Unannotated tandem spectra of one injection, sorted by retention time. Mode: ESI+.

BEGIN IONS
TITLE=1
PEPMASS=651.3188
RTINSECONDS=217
250.9942 5
267.2699 4
269.2746 13
325.0309 7
341.3061 6
343.3117 100
361.3217 17
517.2538 33
591.2917 52
651.3127 30
END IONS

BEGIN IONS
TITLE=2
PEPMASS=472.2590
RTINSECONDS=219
205.9978 13
268.2689 5
269.2778 9
285.2787 5
286.2826 4
323.2273 4
338.2031 21
341.2378 6
341.3046 24
343.3130 100
356.2106 10
361.3239 53
397.2720 62
412.2375 8
454.2479 9
472.2607 48
END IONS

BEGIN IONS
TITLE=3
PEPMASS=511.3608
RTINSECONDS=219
105.0701 1
163.9856 1
187.9872 1
205.9973 4
268.2734 1
269.2791 1
273.1503 1
287.2831 1
336.1916 1
338.2005 4
341.2351 1
341.3061 6
343.3105 17
356.2136 7
361.3232 8
378.3384 1
397.2721 14
397.3346 1
407.2127 1
412.2404 3
430.0400 1
430.2700 1
454.2507 4
466.2544 1
472.2601 13
481.2765 2
511.3610 100
END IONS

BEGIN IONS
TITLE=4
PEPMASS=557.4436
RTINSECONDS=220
223.0484 5
245.1585 9
323.2268 19
341.2369 5
341.3048 4
378.2894 100
415.2739 12
511.3629 9
557.4434 74
END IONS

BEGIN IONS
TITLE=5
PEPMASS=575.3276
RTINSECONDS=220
217.0178 100
323.2283 11
341.2373 11
378.2888 31
381.2989 9
415.2745 6
557.4421 16
575.3271 25
END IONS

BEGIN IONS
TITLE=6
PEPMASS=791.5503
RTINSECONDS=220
323.2260 10
341.2359 4
378.2890 2
381.2993 29
397.2624 7
415.2740 8
433.2393 7
489.3087 2
557.4442 1
663.5240 12
681.5356 16
739.6039 2
755.5721 27
791.5500 100
END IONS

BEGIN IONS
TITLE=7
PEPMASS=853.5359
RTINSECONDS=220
323.2272 19
341.2381 22
397.2640 12
460.2601 100
495.2312 11
818.5708 70
853.5431 31
END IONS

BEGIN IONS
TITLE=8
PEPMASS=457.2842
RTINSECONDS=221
323.2267 63
341.2376 46
359.2468 3
381.2989 58
397.2638 13
413.3279 4
457.2849 100
END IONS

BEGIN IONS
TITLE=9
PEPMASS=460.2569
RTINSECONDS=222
323.2260 43
341.2369 100
359.2462 7
381.3001 21
397.2652 11
457.2838 71
460.2589 23
END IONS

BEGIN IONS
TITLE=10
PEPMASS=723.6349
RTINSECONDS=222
323.2269 4
341.2372 10
365.3244 100
457.2809 6
460.2548 6
541.1567 5
597.2195 12
617.1843 5
653.2864 47
670.3087 7
723.6339 30
END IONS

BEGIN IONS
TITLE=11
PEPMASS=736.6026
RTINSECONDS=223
267.2688 8
268.2731 6
341.2408 5
341.3045 25
342.3088 38
343.3111 21
359.3160 40
360.3201 63
361.3224 37
365.3246 100
376.3430 25
377.3468 43
378.3491 26
597.2242 5
653.2823 19
663.5253 5
723.5522 17
723.6332 35
END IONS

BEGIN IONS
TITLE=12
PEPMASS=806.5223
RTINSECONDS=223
181.9514 6
184.0730 18
267.2708 15
268.2739 13
341.3072 48
342.3095 72
343.3127 37
359.3154 60
360.3199 100
361.3224 72
365.3240 38
376.3432 33
377.3455 50
378.2990 6
378.3486 31
448.2131 35
557.4437 7
597.2135 8
618.1763 6
653.2850 21
670.3122 6
676.1719 6
723.6307 23
723.6514 8
736.4681 11
736.5236 38
736.5765 8
770.5436 21
END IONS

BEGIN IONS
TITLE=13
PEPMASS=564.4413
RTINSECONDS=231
104.1065 2
184.0723 5
283.1765 3
453.3375 7
478.3666 8
479.2628 2
496.3418 12
496.3773 45
564.4412 100
END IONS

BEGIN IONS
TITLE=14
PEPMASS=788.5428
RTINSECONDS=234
184.0736 16
223.0634 4
225.0441 1
285.0102 5
297.0822 2
299.0622 5
355.0706 23
359.0301 6
371.1021 24
373.0819 1
429.0881 4
445.1201 7
593.1590 2
628.1973 15
628.4973 1
770.5375 2
786.0493 1
788.5439 100
END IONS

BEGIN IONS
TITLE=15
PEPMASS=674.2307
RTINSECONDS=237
441.9868 5
557.1651 5
614.1812 25
616.1768 100
674.2280 20
END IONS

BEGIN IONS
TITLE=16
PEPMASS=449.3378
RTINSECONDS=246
59.0630 31
149.0229 49
167.0328 6
195.0344 9
196.0413 6
197.0415 6
255.0011 8
279.1604 9
311.2954 14
312.2984 100
356.3256 9
374.3336 25
388.9788 4
391.2845 38
391.3679 5
431.0186 5
449.3368 28
END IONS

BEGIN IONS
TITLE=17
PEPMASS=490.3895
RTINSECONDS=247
59.0632 9
100.1115 29
149.0250 6
188.9180 9
195.0351 9
195.0473 5
255.0005 15
290.9949 4
296.1960 5
296.3370 4
311.3025 5
312.2982 59
337.2389 8
356.3363 6
374.3388 26
388.9823 7
390.9598 7
391.2839 35
431.0222 25
447.8829 5
448.9824 26
449.0013 30
449.0359 62
449.2181 11
449.2899 45
449.3426 92
449.3961 13
490.3905 100
END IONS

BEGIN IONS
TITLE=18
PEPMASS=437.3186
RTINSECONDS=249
311.2960 8
338.3424 13
355.3222 5
423.3103 100
437.3251 68
END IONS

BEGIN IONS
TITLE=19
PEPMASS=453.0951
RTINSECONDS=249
217.0183 16
259.0649 55
338.3396 16
423.3111 61
437.1961 5
437.2751 9
437.3251 100
437.4472 5
453.0923 7
END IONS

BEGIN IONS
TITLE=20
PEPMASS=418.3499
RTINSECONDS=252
149.0230 4
256.2671 5
338.3419 18
341.3047 18
383.3161 23
393.0364 8
393.2979 100
END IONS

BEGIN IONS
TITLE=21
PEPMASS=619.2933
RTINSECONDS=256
543.3416 35
563.2310 4
589.2817 11
602.4171 100
619.2960 92
END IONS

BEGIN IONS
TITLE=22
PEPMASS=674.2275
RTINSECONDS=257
441.9873 6
557.1633 4
602.4181 4
614.1794 23
616.1769 100
618.0093 4
619.1838 8
619.2958 17
619.4044 7
674.2292 22
END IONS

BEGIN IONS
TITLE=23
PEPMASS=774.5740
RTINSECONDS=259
184.0732 38
334.2425 15
352.2528 16
570.4562 9
588.4674 26
606.4636 100
756.5549 85
774.5662 91
END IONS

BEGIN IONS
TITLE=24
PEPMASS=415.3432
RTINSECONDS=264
312.3270 88
341.3057 100
397.3340 5
415.3390 17
END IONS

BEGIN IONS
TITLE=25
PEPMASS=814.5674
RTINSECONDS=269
184.0727 15
303.3053 4
321.3156 6
338.3425 28
620.4280 1
675.6761 7
796.5526 7
814.5595 100
END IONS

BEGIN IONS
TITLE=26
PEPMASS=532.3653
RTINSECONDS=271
195.0358 100
360.3235 5
376.2898 7
392.2875 6
394.2992 31
436.3083 62
END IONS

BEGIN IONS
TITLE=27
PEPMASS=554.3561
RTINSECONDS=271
195.0359 77
217.0168 100
360.3241 8
394.3004 18
436.3103 25
532.3763 7
532.4571 35
554.3527 14
END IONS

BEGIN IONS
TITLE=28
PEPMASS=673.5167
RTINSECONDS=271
184.0732 88
195.0361 17
217.0183 100
360.3198 6
394.3050 13
436.3110 15
532.3848 6
532.4567 19
554.3530 27
554.4352 25
END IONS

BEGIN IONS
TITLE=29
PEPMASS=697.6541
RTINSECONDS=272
184.0734 43
217.0193 17
360.3247 69
532.4504 4
554.3492 9
554.4401 10
656.4312 6
673.2104 7
673.3837 6
673.5305 100
697.6615 6
END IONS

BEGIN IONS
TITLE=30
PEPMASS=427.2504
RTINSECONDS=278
164.9853 5
179.0010 6
194.9953 5
228.9990 8
295.3003 15
313.3140 6
369.3372 100
387.3467 19
427.2531 77
END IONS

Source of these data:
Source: Mus musculus
Method: QTOF positive mode
Material: plasma
Treatment: control diet (maternal)
Time: 10.4 months of age
Title: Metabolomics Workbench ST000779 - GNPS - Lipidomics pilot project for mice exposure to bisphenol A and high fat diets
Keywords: Metabolomics Workbench, ST000779, MS analysis
Accession: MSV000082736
